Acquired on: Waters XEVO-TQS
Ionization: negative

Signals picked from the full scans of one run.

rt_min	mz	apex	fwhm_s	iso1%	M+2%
5.23	93.208	1.2e6	18	-	-
5.23	121.314	1.1e6	26	-	-
5.23	266.705	7.3e5	29	-	-
5.23	128.229	7.3e5	16	-	-
5.23	267.089	7.0e5	16	-	-
5.27	128.037	1.4e6	24	-	-
5.27	92.695	1.3e6	45	-	-
5.27	292.889	8.7e5	24	-	-
5.27	284.054	7.7e5	26	-	-
5.31	232.839	1.5e6	26	-	-
5.31	256.142	1.4e6	37	-	-
5.31	498.631	1.3e6	24	-	-
5.31	135.143	1.2e6	21	-	-
5.31	200.958	1.2e6	21	-	-
5.31	451.646	7.1e5	21	-	-
5.36	93.144	1.5e6	34	-	-
5.36	200.765	1.4e6	47	-	-
5.36	152.109	1.1e6	18	-	-
5.36	256.462	1.1e6	16	-	-
5.36	59.914	9.7e5	32	-	-
5.40	159.024	1.0e6	13	-	-
5.45	154.926	9.1e5	13	-	-
5.49	127.973	1.5e6	95	-	-
5.49	266.961	1.5e6	26	-	-
5.49	128.101	1.5e6	105	-	-
5.49	200.573	1.2e6	34	-	-
5.49	89.110	1.2e6	26	-	-
5.49	340.709	1.0e6	13	-	-
5.49	135.079	1.0e6	29	-	-
5.49	92.823	9.7e5	21	-	-
5.49	157.231	9.7e5	32	-	-
5.49	123.683	9.3e5	16	-	-
5.49	498.311	8.7e5	74	-	-
5.49	253.069	8.7e5	18	-	-
5.49	479.235	7.8e5	13	-	-
5.49	146.731	6.6e5	16	-	-
5.53	341.349	9.0e5	37	-	-
5.53	226.886	8.2e5	26	-	-
5.58	146.859	1.6e6	50	-	-
5.58	136.680	1.5e6	26	-	-
